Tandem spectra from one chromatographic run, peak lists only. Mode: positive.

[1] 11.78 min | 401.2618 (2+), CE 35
x=89.059 | intensity=58
x=96.171 | intensity=28
x=98.691 | intensity=31
x=100.963 | intensity=34
x=100.988 | intensity=31
x=109.496 | intensity=36
x=110.831 | intensity=34
x=125.339 | intensity=39
x=133.085 | intensity=62
x=134.522 | intensity=39
x=145.600 | intensity=43
x=173.457 | intensity=100
x=173.465 | intensity=73
x=177.966 | intensity=45
x=194.490 | intensity=46
x=209.485 | intensity=45
x=248.389 | intensity=52
x=313.424 | intensity=49
x=313.962 | intensity=52
x=341.751 | intensity=59
x=516.468 | intensity=56
x=544.824 | intensity=56

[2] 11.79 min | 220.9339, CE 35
x=86.010 | intensity=29
x=90.976 | intensity=100
x=163.077 | intensity=32
x=198.859 | intensity=34

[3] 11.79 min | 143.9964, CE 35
x=62.065 | intensity=80
x=84.959 | intensity=100
x=120.985 | intensity=69

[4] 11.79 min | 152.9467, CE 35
x=80.384 | intensity=92
x=81.178 | intensity=90
x=83.233 | intensity=94
x=83.837 | intensity=95
x=94.305 | intensity=94
x=99.994 | intensity=98
x=104.275 | intensity=100
x=136.006 | intensity=99

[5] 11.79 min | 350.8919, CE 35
x=178.818 | intensity=83
x=183.054 | intensity=86
x=292.322 | intensity=100
x=310.866 | intensity=83
x=311.840 | intensity=98

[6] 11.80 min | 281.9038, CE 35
x=56.469 | intensity=27
x=57.448 | intensity=22
x=61.125 | intensity=23
x=67.175 | intensity=21
x=76.264 | intensity=21
x=90.976 | intensity=39
x=103.374 | intensity=24
x=116.820 | intensity=26
x=162.350 | intensity=22
x=163.559 | intensity=21
x=173.457 | intensity=100
x=173.467 | intensity=44
x=173.654 | intensity=21
x=278.617 | intensity=25

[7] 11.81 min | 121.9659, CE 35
x=72.039 | intensity=79
x=93.057 | intensity=100

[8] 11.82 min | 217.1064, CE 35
x=80.948 | intensity=55
x=120.927 | intensity=40
x=155.070 | intensity=68
x=173.081 | intensity=58
x=189.904 | intensity=43
x=191.066 | intensity=43
x=212.949 | intensity=45
x=217.104 | intensity=100

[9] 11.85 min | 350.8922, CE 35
x=71.667 | intensity=30
x=76.386 | intensity=28
x=88.246 | intensity=28
x=90.976 | intensity=44
x=109.837 | intensity=34
x=115.456 | intensity=27
x=142.213 | intensity=29
x=147.326 | intensity=32
x=147.334 | intensity=41
x=147.343 | intensity=44
x=147.351 | intensity=53
x=147.360 | intensity=100
x=147.368 | intensity=47
x=147.377 | intensity=29
x=147.385 | intensity=28
x=173.460 | intensity=62
x=265.193 | intensity=30
x=271.990 | intensity=29
x=308.534 | intensity=33

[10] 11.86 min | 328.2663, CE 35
x=59.033 | intensity=16
x=75.026 | intensity=34
x=89.059 | intensity=32
x=93.036 | intensity=49
x=98.984 | intensity=100
x=117.073 | intensity=35
x=172.140 | intensity=17
x=177.112 | intensity=20
x=195.854 | intensity=21
x=203.867 | intensity=17
x=283.174 | intensity=27

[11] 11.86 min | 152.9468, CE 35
x=108.044 | intensity=100
x=133.965 | intensity=77
x=136.068 | intensity=76
x=142.064 | intensity=81

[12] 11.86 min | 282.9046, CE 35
x=64.060 | intensity=30
x=73.928 | intensity=35
x=89.059 | intensity=100
x=133.085 | intensity=46
x=212.969 | intensity=32

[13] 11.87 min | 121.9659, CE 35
x=62.929 | intensity=76
x=93.057 | intensity=100

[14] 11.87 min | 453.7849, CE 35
x=66.370 | intensity=31
x=84.340 | intensity=32
x=88.428 | intensity=42
x=99.390 | intensity=34
x=131.991 | intensity=39
x=147.327 | intensity=44
x=147.335 | intensity=37
x=147.346 | intensity=34
x=147.355 | intensity=100
x=147.365 | intensity=57
x=147.373 | intensity=54
x=147.391 | intensity=59
x=149.628 | intensity=38
x=155.540 | intensity=37
x=164.000 | intensity=39
x=169.479 | intensity=41
x=173.456 | intensity=60
x=173.464 | intensity=51
x=265.809 | intensity=37

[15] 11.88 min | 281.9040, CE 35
x=67.989 | intensity=47
x=75.049 | intensity=47
x=87.956 | intensity=49
x=90.976 | intensity=100
x=127.121 | intensity=46
x=131.937 | intensity=44
x=202.032 | intensity=47
x=241.262 | intensity=49
x=255.088 | intensity=48
x=261.053 | intensity=51

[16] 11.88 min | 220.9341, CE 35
x=90.976 | intensity=100
x=91.996 | intensity=14
x=118.139 | intensity=12
x=130.106 | intensity=13
x=160.173 | intensity=15
x=206.261 | intensity=13

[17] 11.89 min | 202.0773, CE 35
x=58.065 | intensity=13
x=86.096 | intensity=25
x=202.077 | intensity=100

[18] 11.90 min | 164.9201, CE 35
x=69.928 | intensity=79
x=138.138 | intensity=85
x=157.006 | intensity=69
x=164.920 | intensity=100

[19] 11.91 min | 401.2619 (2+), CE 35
x=87.533 | intensity=23
x=88.946 | intensity=24
x=89.059 | intensity=36
x=99.248 | intensity=24
x=102.067 | intensity=33
x=105.331 | intensity=27
x=108.360 | intensity=28
x=114.594 | intensity=26
x=114.684 | intensity=27
x=115.129 | intensity=29
x=122.332 | intensity=28
x=124.536 | intensity=30
x=133.085 | intensity=39
x=133.191 | intensity=30
x=138.900 | intensity=28
x=142.403 | intensity=32
x=144.114 | intensity=33
x=147.331 | intensity=41
x=147.338 | intensity=35
x=147.348 | intensity=64
x=147.357 | intensity=84
x=147.367 | intensity=60
x=147.376 | intensity=56
x=147.385 | intensity=35
x=173.462 | intensity=100
x=200.202 | intensity=41
x=751.360 | intensity=51

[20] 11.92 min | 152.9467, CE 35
x=54.044 | intensity=60
x=108.044 | intensity=82
x=112.915 | intensity=65
x=130.016 | intensity=100

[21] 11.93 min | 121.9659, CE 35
x=92.105 | intensity=44
x=93.057 | intensity=100
x=94.065 | intensity=49

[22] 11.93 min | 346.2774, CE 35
x=74.875 | intensity=23
x=75.026 | intensity=81
x=75.958 | intensity=22
x=82.875 | intensity=26
x=93.036 | intensity=90
x=93.963 | intensity=23
x=117.073 | intensity=49
x=191.143 | intensity=24
x=286.217 | intensity=38
x=287.739 | intensity=26
x=304.230 | intensity=100

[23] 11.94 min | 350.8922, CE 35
x=60.021 | intensity=71
x=90.976 | intensity=100
x=90.984 | intensity=74
x=141.134 | intensity=68
x=207.851 | intensity=72
x=246.129 | intensity=68

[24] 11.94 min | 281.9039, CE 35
x=90.976 | intensity=100
x=119.842 | intensity=50
x=185.237 | intensity=50
x=189.196 | intensity=46
x=204.242 | intensity=47
x=245.248 | intensity=47
x=276.315 | intensity=56

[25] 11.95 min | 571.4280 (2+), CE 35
x=115.165 | intensity=9
x=115.723 | intensity=10
x=121.160 | intensity=10
x=133.085 | intensity=17
x=133.726 | intensity=10
x=162.568 | intensity=13
x=173.423 | intensity=14
x=173.458 | intensity=100
x=173.467 | intensity=29
x=182.144 | intensity=13
x=252.165 | intensity=15
x=260.970 | intensity=15
x=293.838 | intensity=14
x=368.894 | intensity=16
x=509.617 | intensity=16
x=730.524 | intensity=16

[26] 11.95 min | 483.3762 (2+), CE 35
x=112.229 | intensity=15
x=113.338 | intensity=14
x=115.744 | intensity=13
x=132.378 | intensity=17
x=133.085 | intensity=18
x=143.976 | intensity=16
x=151.438 | intensity=17
x=158.576 | intensity=20
x=166.882 | intensity=20
x=173.457 | intensity=100
x=173.466 | intensity=39
x=186.046 | intensity=21
x=214.899 | intensity=19
x=244.920 | intensity=20
x=320.473 | intensity=20
x=325.089 | intensity=19
x=330.357 | intensity=20
x=588.954 | intensity=24
x=712.413 | intensity=27
x=800.076 | intensity=26

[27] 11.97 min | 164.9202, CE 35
x=81.953 | intensity=100
x=116.428 | intensity=88

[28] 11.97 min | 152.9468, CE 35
x=65.051 | intensity=48
x=81.751 | intensity=42
x=86.671 | intensity=48
x=100.310 | intensity=43
x=114.389 | intensity=56
x=119.181 | intensity=40
x=147.173 | intensity=44
x=147.346 | intensity=53
x=147.356 | intensity=83
x=147.364 | intensity=87
x=147.374 | intensity=100
x=147.383 | intensity=72
x=147.419 | intensity=46

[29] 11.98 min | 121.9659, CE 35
x=62.929 | intensity=100
x=93.057 | intensity=89

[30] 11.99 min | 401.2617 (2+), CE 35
x=87.107 | intensity=7
x=89.059 | intensity=20
x=90.278 | intensity=8
x=121.725 | intensity=10
x=126.594 | intensity=11
x=132.280 | intensity=11
x=133.085 | intensity=18
x=135.127 | intensity=11
x=153.311 | intensity=14
x=173.462 | intensity=100
x=175.327 | intensity=15
x=178.088 | intensity=14
x=206.530 | intensity=14
x=227.136 | intensity=14
x=278.097 | intensity=14
x=345.803 | intensity=16
x=428.774 | intensity=17
x=794.822 | intensity=15

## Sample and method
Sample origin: Homo sapiens
MS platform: Obitrap ID-X Tribrid
Clinical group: deceased body donor
Material: tibial bone
Method: HILIC, positive ESI, metabolomics
Decomposition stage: Fresh
Time: 2-10 days (fresh, pre-placement)
Title: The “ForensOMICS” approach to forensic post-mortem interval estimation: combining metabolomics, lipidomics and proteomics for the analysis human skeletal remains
